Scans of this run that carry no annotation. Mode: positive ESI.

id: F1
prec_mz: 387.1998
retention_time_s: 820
Mz: [80.949,130.163,139.049,158.969,181.125,188.024,216.916,237.113,238.854,262.929,285.142,319.023,338.338,339.359,341.201,341.236,342.191,362.828,363.803,364.743,367.111,375.000,379.837,384.960,385.023,385.258,387.201]
abundance: [0.14,0.04,0.03,0.04,0.04,0.04,0.05,0.03,0.02,0.03,0.03,0.02,0.03,0.03,0.07,0.04,0.04,0.04,0.03,0.04,0.03,0.06,0.03,0.02,0.03,0.35,1.00]

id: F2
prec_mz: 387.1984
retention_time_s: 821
Mz: [80.947,82.943,110.975,141.848,207.218,222.094,247.133,263.114,284.801,284.830,339.216,339.342,341.152,341.189,342.182,342.759,348.288,380.826,385.208,385.257,385.330,387.202]
abundance: [0.04,0.06,0.06,0.08,0.09,0.05,0.06,0.06,0.04,0.12,0.05,0.06,0.06,0.21,0.07,0.05,0.06,0.06,0.14,0.53,0.06,1.00]

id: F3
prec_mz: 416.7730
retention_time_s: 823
Mz: [80.949,82.948,133.075,142.978,160.915,162.910,177.085,179.105,180.871,184.881,190.904,208.910,210.193,216.922,221.139,236.176,245.112,264.993,268.872,361.173,413.901,414.969,415.185,415.242]
abundance: [1.00,0.17,0.08,0.07,0.08,0.13,0.09,0.08,0.09,0.07,0.26,0.07,0.07,0.06,0.08,0.08,0.05,0.09,0.16,0.07,0.13,0.09,0.08,0.12]

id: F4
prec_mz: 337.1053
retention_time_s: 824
Mz: [80.945,142.980,167.925,170.964,182.914,184.088,193.198,245.848,277.159,335.223,337.106]
abundance: [0.05,0.10,0.07,0.10,0.07,0.09,0.07,0.07,0.11,0.18,1.00]

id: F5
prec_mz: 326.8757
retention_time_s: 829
Mz: [90.976,103.012,115.965,116.972,125.058,158.965,160.885,185.893,186.207,192.876,195.871,203.897,204.915,207.025,208.906,210.883,215.888,228.888,247.906,251.916,252.915,256.892,258.895,259.151,261.892,263.885,264.898,265.877,279.909,280.912,283.154,284.301,284.904,284.927,287.907,302.896]
abundance: [0.95,0.18,0.37,0.17,0.24,0.29,0.15,0.22,0.21,0.15,0.18,0.19,0.18,0.18,0.30,0.16,0.16,0.15,0.15,0.23,0.14,0.16,0.16,0.15,1.00,0.18,0.18,0.15,0.52,0.30,0.42,0.27,0.15,0.22,0.17,0.16]

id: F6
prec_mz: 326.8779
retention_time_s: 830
Mz: [90.979,98.987,115.965,116.978,135.001,158.965,172.028,176.972,192.873,193.866,204.883,212.038,217.880,220.877,233.906,234.906,240.866,243.886,246.910,250.904,256.886,261.859,261.894,269.919,279.902,281.899,283.150,283.703,284.916,286.901,286.988,302.988,305.964,325.220,325.266,325.335]
abundance: [0.80,0.13,0.14,0.19,0.12,0.35,0.12,0.10,0.09,0.11,0.09,0.12,0.08,0.10,0.30,0.09,0.09,0.19,0.12,0.11,0.19,0.20,1.00,0.13,0.94,0.33,0.23,0.13,0.11,0.09,0.27,0.09,0.24,0.12,0.26,0.10]

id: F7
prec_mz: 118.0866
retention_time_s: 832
Mz: [94.946,118.085]
abundance: [0.08,1.00]

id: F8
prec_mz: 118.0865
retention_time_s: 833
Mz: [115.966,118.086]
abundance: [0.08,1.00]

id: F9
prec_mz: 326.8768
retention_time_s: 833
Mz: [90.977,98.917,115.963,158.962,191.016,202.863,219.180,226.908,228.894,230.868,232.869,233.907,245.877,246.092,250.859,253.906,261.893,263.891,274.951,279.907,279.982,281.160,281.898,282.825,283.166,284.153,284.919,285.818,285.909,286.811,286.907,286.994,288.915,302.917,308.258,325.264]
abundance: [0.79,0.12,0.10,0.43,0.15,0.12,0.10,0.09,0.10,0.11,0.11,0.21,0.16,0.22,0.13,0.12,1.00,0.24,0.11,0.23,0.09,0.12,0.24,0.13,0.12,0.10,0.11,0.10,0.11,0.09,0.19,0.11,0.09,0.19,0.11,0.14]

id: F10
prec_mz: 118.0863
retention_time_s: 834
Mz: [94.944,118.086]
abundance: [0.11,1.00]

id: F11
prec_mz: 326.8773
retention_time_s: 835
Mz: [90.978,96.923,116.971,132.980,158.963,192.871,211.981,216.886,228.896,232.856,233.900,234.898,238.876,240.844,246.884,251.912,253.912,256.896,261.857,261.896,262.888,263.887,265.866,268.122,273.907,279.909,281.899,283.319,284.815,284.914,310.317]
abundance: [1.00,0.19,0.12,0.26,0.78,0.15,0.10,0.27,0.18,0.25,0.35,0.17,0.32,0.12,0.14,0.12,0.17,0.15,0.31,0.92,0.14,0.28,0.08,0.14,0.18,0.37,0.21,0.14,0.10,0.45,0.15]

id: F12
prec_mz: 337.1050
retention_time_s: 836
Mz: [80.948,89.001,95.090,97.855,107.970,142.934,174.998,179.090,184.889,189.132,203.168,208.891,243.211,252.128,252.878,277.182,311.893,335.212,337.107]
abundance: [0.08,0.13,0.09,0.10,0.08,0.04,0.13,0.08,0.05,0.09,0.05,0.09,0.07,0.12,0.08,0.07,0.08,0.07,1.00]

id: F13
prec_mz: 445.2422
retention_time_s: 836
Mz: [80.930,82.944,107.967,158.969,184.886,190.974,198.858,216.932,226.953,272.966,275.111,280.942,281.000,306.877,306.954,317.918,318.335,318.928,318.977,320.980,328.983,338.993,341.193,342.775,352.237,355.820,372.241,380.854,399.232,400.225,401.097,442.282,442.316,443.301,443.331,445.238]
abundance: [0.05,0.10,0.16,0.13,0.06,0.06,0.08,0.06,0.20,0.06,0.06,0.04,0.05,0.04,0.06,0.08,0.09,0.05,0.05,0.05,0.04,0.07,0.05,0.05,0.05,0.04,0.06,0.04,0.09,0.06,0.09,0.06,0.06,0.15,0.24,1.00]

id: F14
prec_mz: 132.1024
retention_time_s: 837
Mz: [86.095,92.946,97.010,106.018,110.017,112.019,120.024,121.963,130.030]
abundance: [1.00,0.25,0.76,0.35,0.41,0.21,0.35,0.62,0.46]

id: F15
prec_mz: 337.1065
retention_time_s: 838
Mz: [107.088,107.964,132.987,136.006,136.062,138.053,190.904,192.089,198.880,250.250,256.219,270.972,271.114,278.179,289.923,293.990,295.181,322.318,335.147,335.210,337.105]
abundance: [0.08,0.09,0.08,0.10,0.07,0.12,0.13,0.08,0.10,0.09,0.07,0.09,0.10,0.10,0.07,0.11,0.08,0.07,0.09,0.05,1.00]

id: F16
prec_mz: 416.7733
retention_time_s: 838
Mz: [80.947,82.943,83.057,90.978,107.970,133.989,143.000,162.995,190.906,197.119,207.017,208.905,242.912,248.859,249.853,252.881,277.899,288.948,290.881,314.826,326.951,348.991,368.786,369.261,371.833,376.736,380.949,384.219,399.192,413.223,414.261,414.334,414.376,415.238]
abundance: [1.00,0.06,0.06,0.10,0.11,0.10,0.07,0.06,0.13,0.07,0.06,0.04,0.04,0.09,0.08,0.06,0.09,0.06,0.05,0.06,0.05,0.07,0.04,0.07,0.08,0.10,0.11,0.04,0.06,0.06,0.08,0.05,0.07,0.25]

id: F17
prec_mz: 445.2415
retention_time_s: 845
Mz: [80.942,107.970,125.976,148.182,172.915,206.891,208.836,208.888,216.924,226.951,235.084,238.909,262.872,273.856,288.830,290.000,306.900,321.011,341.191,362.002,369.110,371.218,374.825,380.199,385.225,397.771,399.176,399.244,400.245,403.193,407.933,415.787,440.313,442.361,443.333,445.242]
abundance: [0.06,0.07,0.05,0.05,0.05,0.05,0.07,0.05,0.23,0.07,0.07,0.08,0.04,0.04,0.07,0.04,0.04,0.05,0.09,0.06,0.05,0.05,0.07,0.05,0.07,0.05,0.10,0.11,0.06,0.05,0.05,0.07,0.05,0.05,0.32,1.00]

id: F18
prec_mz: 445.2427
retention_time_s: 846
Mz: [80.947,90.976,107.967,168.055,177.166,206.892,216.922,232.950,242.853,249.130,249.860,257.239,259.260,261.941,276.931,278.797,308.984,329.733,334.253,344.767,360.380,364.750,375.811,399.231,411.901,419.963,425.919,442.368,442.963,443.260,443.303,443.335,445.241]
abundance: [0.13,0.13,0.11,0.04,0.05,0.05,0.08,0.05,0.05,0.04,0.04,0.07,0.07,0.04,0.04,0.03,0.04,0.05,0.07,0.05,0.05,0.04,0.03,0.08,0.07,0.04,0.04,0.04,0.03,0.02,0.10,0.12,1.00]

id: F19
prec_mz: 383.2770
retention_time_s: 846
Mz: [80.946,82.940,90.974,128.949,132.985,148.985,163.031,169.960,175.953,184.981,190.892,203.112,216.933,259.052,261.175,268.984,304.827,314.934,323.979,337.063,338.341,340.844,341.203,366.282,381.069,381.219,381.357,383.277]
abundance: [0.18,0.09,0.21,0.08,0.06,0.09,0.07,0.08,0.07,0.08,0.09,0.06,0.14,0.08,0.06,0.08,0.08,0.11,0.10,0.08,0.25,0.12,0.11,0.11,0.13,0.07,0.12,1.00]

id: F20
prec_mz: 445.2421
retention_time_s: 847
Mz: [82.937,184.889,193.053,206.896,216.922,217.006,218.924,233.000,234.979,238.912,262.888,264.968,268.967,274.112,278.072,280.810,307.219,308.902,315.868,316.866,329.008,333.812,333.966,334.973,341.193,343.200,382.082,399.238,400.737,401.760,401.999,431.247,443.264,443.294,443.345,445.246]
abundance: [0.03,0.03,0.04,0.06,0.07,0.04,0.04,0.04,0.02,0.03,0.05,0.03,0.04,0.04,0.04,0.03,0.03,0.02,0.04,0.03,0.04,0.03,0.03,0.02,0.05,0.04,0.03,0.13,0.03,0.03,0.02,0.03,0.03,0.06,0.13,1.00]

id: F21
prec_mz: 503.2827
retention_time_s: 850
Mz: [80.948,90.979,107.968,133.972,140.071,148.936,151.099,158.965,165.927,192.065,193.966,216.923,233.185,243.945,267.228,293.006,302.827,315.109,334.840,334.999,365.154,380.913,386.944,387.331,388.859,433.005,436.763,446.982,456.822,461.476,473.287,479.888,500.346,500.373,501.325,503.285]
abundance: [0.04,0.03,0.10,0.03,0.04,0.04,0.04,0.04,0.05,0.04,0.05,0.09,0.04,0.05,0.05,0.04,0.04,0.03,0.03,0.04,0.03,0.03,0.05,0.04,0.04,0.03,0.04,0.03,0.04,0.05,0.03,0.03,0.03,0.03,0.12,1.00]

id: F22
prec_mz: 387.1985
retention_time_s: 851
Mz: [80.099,80.947,82.947,90.954,148.981,216.921,218.017,220.835,228.880,249.074,262.923,262.991,273.155,285.107,300.819,304.976,316.974,320.868,341.190,342.752,343.208,385.182,385.258,385.296,387.200]
abundance: [0.04,0.17,0.05,0.03,0.04,0.08,0.06,0.03,0.03,0.04,0.04,0.04,0.04,0.03,0.04,0.04,0.03,0.07,0.09,0.03,0.05,0.04,0.51,0.22,1.00]

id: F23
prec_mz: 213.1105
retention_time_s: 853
Mz: [82.026,111.028,130.089,131.088,155.082,167.069,170.195,213.111]
abundance: [0.12,0.08,0.20,0.07,0.07,0.10,0.08,1.00]

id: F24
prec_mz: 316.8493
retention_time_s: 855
Mz: [80.948,82.945,90.976,118.965,148.932,190.910,248.975,255.164,277.975,278.065,288.819,315.173,315.205,315.312]
abundance: [1.00,0.21,0.35,0.08,0.16,0.12,0.06,0.09,0.08,0.11,0.08,0.17,0.23,0.08]

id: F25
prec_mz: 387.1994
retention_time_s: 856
Mz: [80.947,90.978,107.960,149.060,150.976,151.111,184.081,190.903,208.919,210.037,215.033,216.924,216.978,217.080,218.926,249.919,252.880,260.862,260.946,340.905,341.195,342.185,371.179,385.097,385.258,387.201]
abundance: [0.15,0.04,0.02,0.04,0.04,0.04,0.06,0.04,0.04,0.04,0.05,0.09,0.03,0.04,0.04,0.04,0.06,0.04,0.04,0.05,0.04,0.05,0.04,0.04,0.35,1.00]

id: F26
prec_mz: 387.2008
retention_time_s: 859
Mz: [80.944,87.048,90.976,135.005,139.981,161.017,199.823,201.058,201.938,204.981,216.919,218.919,225.882,228.091,236.858,251.035,272.981,284.153,295.190,314.756,320.889,321.259,330.098,339.349,341.199,349.951,363.189,384.993,385.093,385.158,385.255,385.413,385.698,387.200]
abundance: [0.05,0.05,0.05,0.03,0.04,0.04,0.03,0.03,0.03,0.03,0.07,0.08,0.04,0.04,0.05,0.05,0.06,0.03,0.02,0.04,0.06,0.03,0.04,0.03,0.08,0.03,0.04,0.04,0.05,0.06,0.52,0.06,0.02,1.00]

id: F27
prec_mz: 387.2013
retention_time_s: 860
Mz: [80.947,82.946,90.976,147.119,182.901,184.870,208.916,216.925,218.095,218.917,250.987,317.008,318.940,319.012,322.184,325.824,326.300,328.925,329.148,339.341,341.197,342.195,345.209,385.257,387.200]
abundance: [0.10,0.03,0.07,0.03,0.04,0.02,0.03,0.07,0.03,0.04,0.02,0.03,0.03,0.03,0.02,0.02,0.02,0.02,0.02,0.01,0.14,0.02,0.02,0.29,1.00]

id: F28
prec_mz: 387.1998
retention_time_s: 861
Mz: [82.945,99.081,129.040,146.910,174.016,176.977,191.021,204.060,208.904,216.926,218.920,258.812,284.813,295.188,298.995,341.195,363.830,381.120,384.435,385.163,385.198,385.256,385.301,387.202]
abundance: [0.05,0.04,0.05,0.05,0.04,0.04,0.04,0.03,0.02,0.21,0.04,0.05,0.05,0.05,0.04,0.17,0.04,0.03,0.03,0.05,0.06,0.44,0.05,1.00]

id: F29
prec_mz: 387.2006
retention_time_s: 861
Mz: [80.933,80.949,82.946,148.918,158.962,169.057,184.889,216.917,218.913,219.024,226.998,230.874,243.939,271.922,274.812,284.149,303.167,306.977,323.956,327.217,330.966,332.859,338.886,341.193,344.743,344.770,356.228,361.969,364.999,385.260,387.198]
abundance: [0.04,0.19,0.09,0.04,0.06,0.06,0.10,0.18,0.09,0.06,0.03,0.05,0.04,0.07,0.05,0.05,0.03,0.04,0.04,0.05,0.05,0.04,0.06,0.05,0.04,0.04,0.05,0.09,0.05,0.54,1.00]

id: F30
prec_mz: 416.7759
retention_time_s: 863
Mz: [80.948,82.944,90.978,166.052,170.962,190.908,200.969,216.883,218.914,228.095,248.864,256.941,263.878,278.976,313.196,350.994,352.984,355.008,376.812,378.959,379.018,389.829,399.061,401.228,414.285,414.339,415.021,415.149,415.231,415.272]
abundance: [1.00,0.14,0.27,0.14,0.13,0.13,0.18,0.07,0.07,0.08,0.08,0.18,0.11,0.07,0.09,0.05,0.12,0.07,0.14,0.12,0.09,0.15,0.06,0.09,0.06,0.11,0.21,0.11,0.11,0.25]

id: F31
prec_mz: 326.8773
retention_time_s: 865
Mz: [80.944,90.958,90.977,115.966,158.964,176.913,190.903,192.878,208.913,210.876,212.881,213.887,216.892,222.864,228.899,233.901,237.911,238.870,243.877,251.908,256.889,261.893,261.936,262.897,263.881,264.881,279.832,279.906,281.037,281.889,282.920,325.176,325.223,325.272]
abundance: [0.05,0.14,0.44,0.11,1.00,0.06,0.20,0.08,0.08,0.06,0.07,0.05,0.05,0.05,0.07,0.14,0.07,0.08,0.05,0.13,0.12,0.30,0.10,0.18,0.13,0.05,0.05,0.37,0.05,0.09,0.08,0.05,0.14,0.12]

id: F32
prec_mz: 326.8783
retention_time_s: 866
Mz: [90.954,90.978,92.977,118.976,140.976,158.908,158.963,162.914,169.098,176.958,178.074,194.157,202.868,211.891,216.930,218.051,220.871,228.895,230.881,235.902,240.873,243.881,251.913,253.887,256.887,259.892,261.894,263.893,264.890,279.903,283.162,284.918,305.970,325.280,325.312,325.341]
abundance: [0.11,0.93,0.08,0.15,0.07,0.09,1.00,0.11,0.09,0.08,0.08,0.08,0.08,0.07,0.13,0.08,0.14,0.22,0.10,0.06,0.08,0.10,0.07,0.11,0.07,0.08,0.40,0.10,0.06,0.27,0.12,0.21,0.07,0.07,0.15,0.12]

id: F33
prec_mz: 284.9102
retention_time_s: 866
Mz: [80.950,82.944,83.089,90.975,95.088,111.124,191.071,203.131,210.968,216.108,216.924,217.029,218.920,220.874,221.864,226.942,228.841,228.890,230.864,230.900,233.902,240.882,242.284,249.912,251.912,255.871,257.884,261.892,263.892,279.878,279.913,280.914,281.901,283.089,283.153,283.291]
abundance: [0.27,0.22,0.21,0.12,0.20,0.12,0.08,0.10,0.11,0.11,1.00,0.09,0.26,0.12,0.07,0.10,0.11,0.17,0.11,0.14,0.42,0.08,0.38,0.07,0.09,0.09,0.10,0.06,0.19,0.11,0.12,0.13,0.14,0.05,0.39,0.11]

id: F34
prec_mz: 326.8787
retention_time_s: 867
Mz: [82.942,87.046,90.976,96.923,134.999,136.009,158.964,162.195,163.037,188.839,188.910,190.900,191.039,194.089,207.119,211.127,216.923,217.869,221.870,228.899,240.883,250.097,260.879,261.892,262.894,266.950,269.009,279.909,282.272,282.317,282.908,284.911,287.846,302.942,325.064,325.203]
abundance: [0.07,0.08,0.86,0.07,0.07,0.10,1.00,0.07,0.06,0.11,0.13,0.07,0.07,0.06,0.05,0.06,0.07,0.05,0.06,0.09,0.06,0.07,0.06,0.28,0.06,0.07,0.06,0.25,0.07,0.07,0.08,0.16,0.07,0.08,0.06,0.05]

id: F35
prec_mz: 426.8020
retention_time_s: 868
Mz: [80.947,90.979,132.985,140.068,147.989,162.995,165.015,184.888,196.868,208.916,211.808,214.948,216.921,226.951,230.992,242.809,244.843,258.892,260.854,262.069,262.809,276.955,278.081,284.810,288.935,303.866,304.800,310.831,339.185,346.967,358.925,367.994,369.300,381.968,382.980,425.287]
abundance: [0.22,1.00,0.13,0.10,0.11,0.14,0.12,0.50,0.11,0.09,0.21,0.10,0.21,0.14,0.17,0.13,0.11,0.40,0.17,0.10,0.16,0.11,0.10,0.08,0.15,0.15,0.13,0.12,0.13,0.16,0.10,0.10,0.14,0.20,0.13,0.21]

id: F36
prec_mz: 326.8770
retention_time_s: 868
Mz: [90.977,135.000,158.023,158.965,173.085,186.216,190.904,191.901,202.952,208.892,210.886,220.844,225.114,230.891,231.901,235.893,245.890,252.914,255.195,257.893,261.897,263.895,270.113,279.908,281.902,284.160,284.808,284.911,286.133,286.905,302.848,323.985,325.277]
abundance: [0.48,0.11,0.10,1.00,0.10,0.13,0.12,0.07,0.04,0.08,0.13,0.10,0.10,0.17,0.07,0.08,0.10,0.10,0.09,0.07,0.15,0.06,0.06,0.13,0.15,0.09,0.07,0.10,0.11,0.07,0.05,0.07,0.10]

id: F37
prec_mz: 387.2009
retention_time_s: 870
Mz: [80.948,82.942,90.976,101.075,135.001,158.019,184.891,216.923,218.916,220.955,233.899,248.955,249.921,283.156,296.941,299.146,318.993,320.863,339.247,340.788,341.207,342.202,342.712,343.224,344.990,374.165,383.851,385.216,385.256,387.198]
abundance: [0.23,0.04,0.09,0.04,0.06,0.05,0.03,0.29,0.06,0.03,0.04,0.04,0.03,0.05,0.04,0.03,0.02,0.04,0.03,0.06,0.06,0.03,0.02,0.03,0.05,0.05,0.03,0.03,0.47,1.00]

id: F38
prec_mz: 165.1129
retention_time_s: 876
Mz: [98.098,107.062,109.077,124.084,125.085,165.112]
abundance: [0.08,0.15,0.09,0.55,0.05,1.00]

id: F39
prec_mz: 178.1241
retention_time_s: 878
Mz: [91.056,119.049,137.114,148.094,159.091,171.945,178.125]
abundance: [0.06,0.15,0.04,0.06,0.05,0.02,1.00]

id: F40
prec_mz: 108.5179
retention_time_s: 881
Mz: [84.003,86.002,87.006,87.989,89.013,89.953,94.945,96.010,97.011,98.014,100.014,101.008,102.952,106.015,106.989,107.014]
abundance: [0.04,0.06,0.17,0.08,0.08,0.07,0.07,0.35,0.34,1.00,0.07,0.05,0.08,0.44,0.06,0.10]

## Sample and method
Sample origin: Mus musculus
MS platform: maXis
Study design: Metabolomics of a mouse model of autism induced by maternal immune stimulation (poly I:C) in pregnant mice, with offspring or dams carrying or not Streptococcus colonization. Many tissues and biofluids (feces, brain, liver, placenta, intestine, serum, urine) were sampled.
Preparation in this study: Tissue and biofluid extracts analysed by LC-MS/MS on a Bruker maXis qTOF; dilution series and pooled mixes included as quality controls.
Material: small intestine
Title: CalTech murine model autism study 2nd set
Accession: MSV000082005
